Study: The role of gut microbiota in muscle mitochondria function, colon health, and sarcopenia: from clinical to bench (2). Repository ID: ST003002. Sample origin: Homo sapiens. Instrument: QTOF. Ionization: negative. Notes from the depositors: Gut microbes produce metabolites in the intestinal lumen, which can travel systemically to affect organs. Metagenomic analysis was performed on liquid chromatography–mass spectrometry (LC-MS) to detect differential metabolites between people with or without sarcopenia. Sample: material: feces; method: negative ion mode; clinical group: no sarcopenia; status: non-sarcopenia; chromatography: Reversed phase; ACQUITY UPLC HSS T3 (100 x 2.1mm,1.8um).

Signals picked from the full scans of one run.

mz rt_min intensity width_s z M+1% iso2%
198.075 0.80 1.3e3 2 - - -
258.083 0.80 9.6e2 2 - - -
223.138 0.80 6.8e2 2 - - -
263.097 0.80 5.6e2 2 - - -
149.102 0.80 4.4e2 2 - - -
100.041 0.81 9.7e2 3 - - -
80.039 0.81 9.6e2 2 - - -
376.128 0.81 7.6e2 3 - - -
93.046 0.81 5.7e2 3 - - -
142.051 0.81 4.7e2 4 - - -
981.016 0.81 4.2e2 18 - - -
149.046 0.82 1.2e3 4 - - -
189.088 0.82 1.1e3 3 - - -
84.046 0.82 9.7e2 3 - - -
339.140 0.82 9.0e2 1 - - -
183.078 0.82 8.0e2 2 - - -
157.062 0.82 6.7e2 2 - - -
287.135 0.82 3.8e2 3 - - -
168.033 0.83 1.2e3 1 - - -
200.056 0.83 1.2e3 4 - - -
217.083 0.83 1.1e3 3 - - -
267.098 0.83 1.0e3 2 - - -
122.025 0.83 1.0e3 2 - - -
156.066 0.83 9.6e2 3 - - -
169.062 0.83 9.5e2 2 - - -
480.183 0.83 9.5e2 2 - - -
367.124 0.83 9.3e2 4 - - -
185.093 0.83 8.9e2 2 - - -
187.070 0.83 8.5e2 3 - - -
144.066 0.83 8.0e2 4 - - -
148.077 0.83 8.0e2 2 - - -
201.088 0.83 8.0e2 3 - - -
230.114 0.83 7.9e2 2 - - -
94.030 0.83 7.5e2 3 - - -
318.129 0.83 7.3e2 3 - - -
288.119 0.83 7.2e2 4 - - -
112.041 0.83 6.4e2 3 - - -
145.046 0.83 6.3e2 4 - - -
382.134 0.83 6.3e2 2 - - -
253.092 0.83 6.1e2 2 - - -
213.088 0.83 6.1e2 2 - - -
240.098 0.83 5.1e2 2 - - -
203.973 0.83 5.0e2 5 - - -
299.135 0.83 4.8e2 3 - - -
383.119 0.83 4.7e2 3 - - -
108.046 0.83 4.7e2 2 - - -
341.108 0.83 4.6e2 7 - - -
196.029 0.83 1.1e3 3 - - -
209.066 0.83 1.1e3 4 - - -
215.032 0.83 9.0e2 4 - - -
230.067 0.83 8.2e2 4 - - -
176.056 0.83 8.0e2 2 - - -
95.935 0.83 7.7e2 3 - - -
302.135 0.83 7.5e2 2 - - -
190.072 0.83 7.5e2 3 - - -
275.125 0.83 7.5e2 2 - - -
256.059 0.83 6.9e2 3 - - -
73.030 0.83 6.8e2 3 - - -
99.009 0.83 6.6e2 3 - - -
254.115 0.83 6.5e2 2 - - -
167.998 0.83 6.4e2 3 - - -
245.076 0.83 6.2e2 2 - - -
212.067 0.83 5.8e2 2 - - -
218.067 0.83 5.3e2 3 - - -
240.055 0.83 5.3e2 2 - - -
526.176 0.83 5.2e2 2 - - -
473.150 0.83 5.2e2 2 - - -
229.082 0.83 5.0e2 3 - - -
308.098 0.83 4.9e2 2 - - -
244.046 0.83 4.6e2 2 - - -
256.092 0.83 3.9e2 6 - - -
498.182 0.83 3.9e2 2 - - -
88.989 0.83 3.8e2 2 - - -
87.046 0.83 3.6e2 2 - - -
305.018 0.84 1.3e3 2 - - -
191.056 0.84 1.2e3 3 - - -
220.082 0.84 1.2e3 4 - - -
175.025 0.84 1.2e3 3 - - -
103.040 0.84 1.0e3 3 - - -
236.077 0.84 1.0e3 2 - - -
128.072 0.84 1.0e3 3 - - -
497.126 0.84 9.9e2 2 - - -
359.075 0.84 9.4e2 3 - - -
237.061 0.84 9.2e2 3 - - -
424.145 0.84 8.6e2 2 - - -
244.130 0.84 8.5e2 3 - - -
207.051 0.84 7.9e2 3 - - -
347.108 0.84 7.7e2 3 - - -
228.098 0.84 7.5e2 4 - - -
289.140 0.84 6.9e2 2 - - -
251.076 0.84 6.5e2 3 - - -
331.079 0.84 6.4e2 2 - - -
208.028 0.84 5.9e2 2 - - -
391.134 0.84 5.9e2 2 - - -
399.149 0.84 5.9e2 2 - - -
216.052 0.84 5.7e2 2 - - -
117.020 0.84 5.7e2 3 - - -
419.130 0.84 5.6e2 2 - - -
259.021 0.84 5.5e2 3 - - -
219.051 0.84 5.4e2 2 - - -
137.036 0.84 5.2e2 2 - - -
231.052 0.84 5.2e2 3 - - -
373.172 0.84 5.1e2 3 - - -
556.186 0.84 4.8e2 2 - - -
321.082 0.84 4.6e2 3 - - -
359.156 0.84 4.5e2 2 - - -
186.077 0.84 4.2e2 3 - - -
281.088 0.84 3.8e2 2 - - -
186.041 0.84 3.7e2 2 - - -
259.083 0.84 3.5e2 4 - - -
127.040 0.84 3.4e2 4 - - -
295.100 0.84 3.4e2 2 - - -
97.029 0.84 3.1e2 3 - - -
152.987 0.85 1.2e3 2 - - -
152.002 0.85 1.2e3 3 - - -
323.098 0.85 1.2e3 4 - - -
168.982 0.85 1.1e3 3 - - -
131.035 0.85 9.7e2 4 - - -
459.170 0.85 9.5e2 3 - - -
160.062 0.85 9.5e2 4 - - -
437.127 0.85 8.8e2 2 - - -
94.981 0.85 8.3e2 2 - - -
210.088 0.85 8.0e2 3 - - -
254.077 0.85 8.0e2 2 - - -
205.072 0.85 7.6e2 3 - - -
185.022 0.85 7.1e2 3 - - -
134.047 0.85 6.9e2 2 - - -
305.087 0.85 6.8e2 3 - - -
292.103 0.85 6.6e2 3 - - -
215.058 0.85 6.0e2 3 - - -
197.093 0.85 6.0e2 2 - - -
346.055 0.85 5.9e2 2 - - -
160.044 0.85 5.5e2 3 - - -
143.036 0.85 5.3e2 6 - - -
339.094 0.85 5.2e2 2 - - -
249.096 0.85 5.1e2 2 - - -
205.035 0.85 5.1e2 3 - - -
361.123 0.85 4.7e2 2 - - -
227.066 0.85 4.4e2 2 - - -
258.145 0.85 4.4e2 2 - - -
249.061 0.85 4.1e2 2 - - -
350.107 0.85 4.0e2 2 - - -
462.145 0.86 1.2e3 2 - - -
243.062 0.86 9.0e2 4 - - -
386.093 0.86 7.7e2 3 - - -
358.097 0.86 7.4e2 3 - - -
570.202 0.86 5.7e2 5 - - -
325.111 0.86 5.3e2 2 - - -
462.092 0.86 3.6e2 2 - - -
148.043 0.87 7.8e2 6 - - -
260.024 0.87 6.5e2 4 - - -
443.150 0.87 4.7e2 2 - - -
279.037 0.87 4.3e2 4 - - -
143.045 0.87 3.6e2 3 - - -
346.011 0.88 1.3e3 2 - - -
204.000 0.88 1.2e3 3 - - -
180.067 0.88 9.7e2 8 - - -
176.981 0.88 7.1e2 5 - - -
157.036 0.88 5.9e2 3 - - -
393.892 0.88 2.6e2 4 - - -
359.014 0.89 1.0e3 2 - - -
219.978 0.89 9.1e2 4 - - -
291.988 0.89 8.2e2 6 - - -
173.013 0.89 5.5e2 2 - - -
178.976 0.89 4.7e2 4 - - -
276.937 0.89 4.0e2 2 - - -
384.935 0.89 2.6e2 4 - - -
181.995 0.90 7.3e2 2 - - -
141.017 0.90 5.6e2 5 - - -
194.936 0.90 5.4e2 7 - - -
155.046 0.90 5.2e2 4 - - -
254.958 0.90 4.2e2 2 - - -
184.062 0.90 4.2e2 4 - - -
348.225 0.91 5.2e2 2 - - -
165.913 0.91 3.4e2 5 - - -
267.073 0.92 6.2e2 9 - - -
244.166 0.92 5.2e2 4 - - -
245.012 0.93 4.2e2 3 - - -
287.048 0.93 3.8e2 3 - - -
78.035 0.93 9.5e2 4 - - -
227.114 0.94 6.2e2 2 - - -
360.153 0.94 4.0e2 2 - - -
436.146 0.95 9.6e2 4 - - -
122.025 0.95 9.4e2 6 - - -
157.061 0.96 4.0e2 4 - - -
186.040 0.96 3.8e2 4 - - -
269.922 0.96 3.8e2 9 - - -
148.077 0.96 3.7e2 3 - - -
82.954 0.96 3.5e2 6 - - -
88.989 0.98 2.9e2 4 - - -
130.088 0.98 9.5e2 4 - - -
254.070 1.00 7.7e2 5 - - -
393.893 1.00 3.0e2 5 - - -
216.926 1.01 3.2e2 3 - - -
128.072 1.01 3.0e2 3 - - -
130.943 1.02 5.6e2 12 - - -
165.913 1.03 4.1e2 4 - - -
317.080 1.06 6.4e2 5 - - -
258.182 1.08 7.7e2 4 - - -
93.047 1.08 5.8e2 2 - - -
384.934 1.08 3.3e2 6 - - -
137.036 1.08 5.5e2 4 - - -
192.958 1.08 3.0e2 3 - - -
219.848 1.09 1.0e3 4 - - -
164.837 1.09 9.7e2 2 - - -
143.865 1.09 9.4e2 4 - - -
125.874 1.09 8.9e2 3 - - -
257.819 1.09 7.4e2 3 - - -
255.821 1.09 6.5e2 3 - - -
230.114 1.10 6.7e2 3 - - -
267.146 1.10 4.4e2 2 - - -
244.129 1.12 1.0e3 4 - - -
368.082 1.12 9.4e2 2 - - -
173.093 1.12 8.7e2 3 - - -
82.954 1.12 7.8e2 3 - - -
459.171 1.12 6.3e2 2 - - -
373.208 1.12 5.7e2 4 - - -
191.002 1.12 5.4e2 4 - - -
160.062 1.12 3.7e2 2 - - -
203.074 1.12 3.1e2 4 - - -
662.100 1.13 1.2e3 3 1 25 -
258.145 1.13 1.1e3 2 - - -
495.182 1.13 9.2e2 2 - - -
144.066 1.13 8.9e2 2 - - -
228.099 1.13 8.4e2 2 - - -
289.140 1.13 8.4e2 2 - - -
143.046 1.13 8.3e2 2 - - -
497.121 1.13 7.8e2 2 - - -
160.044 1.13 7.0e2 3 - - -
323.099 1.13 6.4e2 3 - - -
210.088 1.13 6.1e2 2 - - -
386.093 1.13 5.8e2 2 - - -
85.030 1.13 5.3e2 13 - - -
201.124 1.13 5.2e2 3 - - -
332.144 1.13 4.8e2 2 - - -
435.223 1.13 4.8e2 4 - - -
437.125 1.13 4.4e2 5 - - -
346.162 1.13 3.8e2 2 - - -
359.156 1.13 3.6e2 2 - - -
187.066 1.13 3.6e2 2 - - -
101.008 1.13 3.5e2 5 - - -
231.135 1.13 1.3e3 4 - - -
346.055 1.13 6.3e2 4 - - -
230.067 1.13 5.4e2 7 - - -
195.034 1.13 3.9e2 2 - - -
235.076 1.13 3.2e2 2 - - -
260.023 1.14 1.1e3 3 - - -
180.034 1.14 9.8e2 3 - - -
130.051 1.14 7.3e2 4 - - -
88.989 1.14 5.1e2 6 - - -
87.010 1.14 4.0e2 5 - - -
281.036 1.15 6.5e2 2 - - -
200.056 1.16 3.9e2 6 - - -
344.098 1.16 3.4e2 3 - - -
339.156 1.17 4.4e2 6 - - -
201.088 1.17 3.7e2 2 - - -
173.082 1.17 3.6e2 3 - - -
276.102 1.18 3.7e2 3 - - -
87.926 1.18 2.7e2 4 - - -
57.035 1.18 5.2e2 2 - - -
263.913 1.18 3.5e2 3 - - -
245.012 1.19 6.8e2 4 - - -
113.036 1.20 8.2e2 3 - - -
294.974 1.20 3.9e2 4 - - -
174.078 1.21 4.4e2 6 - - -
236.078 1.23 5.3e2 4 - - -
299.889 1.23 2.6e2 3 - - -
265.078 1.23 7.0e2 3 - - -
221.987 1.23 4.5e2 4 - - -
295.102 1.23 4.2e2 3 - - -
241.082 1.23 3.8e2 3 - - -
120.039 1.24 6.4e2 3 - - -
240.994 1.24 6.1e2 5 - - -
296.007 1.24 5.8e2 2 - - -
259.129 1.25 1.2e3 9 - - -
285.880 1.25 8.8e2 5 - - -
360.071 1.25 6.5e2 4 - - -
99.009 1.25 6.2e2 4 - - -
206.022 1.25 5.3e2 4 - - -
279.858 1.25 4.4e2 3 - - -
219.012 1.25 4.0e2 3 - - -
210.940 1.25 3.2e2 4 - - -
147.067 1.26 8.5e2 4 - - -
241.884 1.26 6.4e2 4 - - -
249.905 1.26 4.5e2 4 - - -
271.925 1.26 4.2e2 4 - - -
119.036 1.26 3.0e2 6 - - -
277.860 1.27 3.7e2 3 - - -
57.035 1.28 6.6e2 5 - - -
323.883 1.28 5.1e2 4 - - -
321.886 1.28 5.0e2 3 - - -
280.997 1.28 3.6e2 3 - - -
287.907 1.28 1.2e3 4 - - -
251.931 1.28 8.4e2 4 - - -
205.944 1.28 3.7e2 3 - - -
237.088 1.28 3.7e2 5 - - -
303.050 1.29 9.2e2 4 - - -
117.055 1.29 4.4e2 3 - - -
514.891 1.29 2.7e2 4 - - -
330.068 1.30 9.6e2 3 - - -
157.863 1.30 3.2e2 9 - - -
365.047 1.31 6.3e2 3 - - -
409.978 1.31 4.0e2 3 - - -
391.937 1.31 3.6e2 3 - - -
305.047 1.31 3.1e2 2 - - -
141.018 1.32 3.0e2 4 - - -
201.124 1.32 1.3e3 5 - - -
283.069 1.32 6.7e2 3 - - -
150.042 1.33 3.9e2 3 - - -
392.119 1.33 3.6e2 4 - - -
251.104 1.33 3.0e2 4 - - -
210.088 1.34 3.6e2 8 - - -
345.081 1.34 3.2e2 3 - - -
94.031 1.35 4.1e2 3 - - -
269.915 1.37 1.1e3 7 - - -
83.051 1.37 8.8e2 6 - - -
1036.992 1.37 2.9e2 4 - - -
281.113 1.37 2.7e2 3 - - -
231.088 1.37 3.0e2 2 - - -
147.067 1.38 1.0e3 5 - - -
271.913 1.38 5.6e2 4 - - -
103.040 1.39 7.4e2 5 - - -
273.108 1.39 3.9e2 4 - - -
124.041 1.40 4.4e2 5 - - -
197.903 1.40 3.7e2 9 - - -
201.835 1.40 3.5e2 8 - - -
424.145 1.40 3.2e2 14 - - -
227.904 1.41 5.0e2 26 - - -
239.067 1.41 5.0e2 8 - - -
215.140 1.43 1.2e3 7 - - -
180.831 1.43 2.7e2 9 - - -
177.845 1.44 7.6e2 24 - - -
234.099 1.44 3.7e2 3 - - -
203.886 1.45 4.9e2 160 - - -
187.109 1.45 4.9e2 5 - - -
144.066 1.45 4.5e2 7 - - -
129.056 1.45 3.6e2 11 - - -
128.036 1.45 2.5e2 5 - - -
514.892 1.46 3.1e2 5 - - -
115.041 1.46 3.1e2 8 - - -
251.078 1.47 3.2e2 3 - - -
158.847 1.47 3.7e2 37 - - -
181.839 1.48 4.0e2 7 - - -
468.150 1.50 8.9e2 6 - - -
180.053 1.50 5.1e2 4 - - -
470.147 1.50 4.9e2 4 - - -
198.907 1.50 3.7e2 7 - - -
159.860 1.50 3.2e2 12 - - -
59.015 1.50 3.2e2 13 - - -
194.049 1.51 9.4e2 5 - - -
378.917 1.51 4.5e2 138 - - -
180.115 1.52 5.1e2 3 - - -
184.885 1.52 4.9e2 22 - - -
189.858 1.52 3.6e2 13 - - -
530.142 1.52 3.4e2 3 - - -
254.949 1.53 3.2e2 5 - - -
215.887 1.55 1.0e3 5 - - -
182.046 1.55 7.1e2 8 - - -
251.863 1.55 5.9e2 5 - - -
195.933 1.55 4.3e2 27 - - -
217.884 1.56 6.3e2 5 - - -
239.931 1.56 4.8e2 4 - - -
167.083 1.56 4.5e2 2 - - -
200.863 1.56 4.0e2 6 - - -
186.857 1.56 3.9e2 18 - - -
97.961 1.56 3.5e2 25 - - -
253.860 1.57 5.3e2 5 - - -
275.907 1.57 3.6e2 4 - - -
176.837 1.57 1.1e3 141 - - -
151.026 1.57 5.0e2 5 - - -
124.891 1.57 3.8e2 33 - - -
185.876 1.57 3.1e2 7 - - -
245.869 1.57 2.7e2 6 - - -
103.921 1.58 1.2e3 76 - - -
188.093 1.58 4.1e2 12 - - -
87.926 1.58 3.0e2 3 - - -
129.056 1.58 3.0e2 4 - - -
222.830 1.60 8.3e2 163 - - -
253.082 1.60 6.8e2 6 - - -
197.032 1.60 3.3e2 3 - - -
181.036 1.61 8.8e2 5 - - -
318.066 1.61 3.1e2 4 - - -
265.119 1.62 4.7e2 7 - - -
157.863 1.62 4.1e2 34 - - -
197.765 1.62 3.9e2 5 - - -
119.947 1.62 3.0e2 6 - - -
197.903 1.63 3.8e2 7 - - -
181.839 1.64 3.2e2 11 - - -
255.232 1.64 3.1e2 4 - - -
119.037 1.64 2.8e2 8 - - -
243.897 1.65 5.7e2 33 - - -
170.885 1.65 5.2e2 43 - - -
210.901 1.65 3.9e2 28 - - -
245.895 1.65 3.6e2 18 - - -
183.030 1.66 3.4e2 5 - - -
121.923 1.66 3.3e2 5 - - -
146.938 1.66 3.2e2 7 - - -
226.036 1.67 3.1e2 5 - - -
186.883 1.67 3.0e2 4 - - -
267.937 1.67 2.4e2 3 - - -
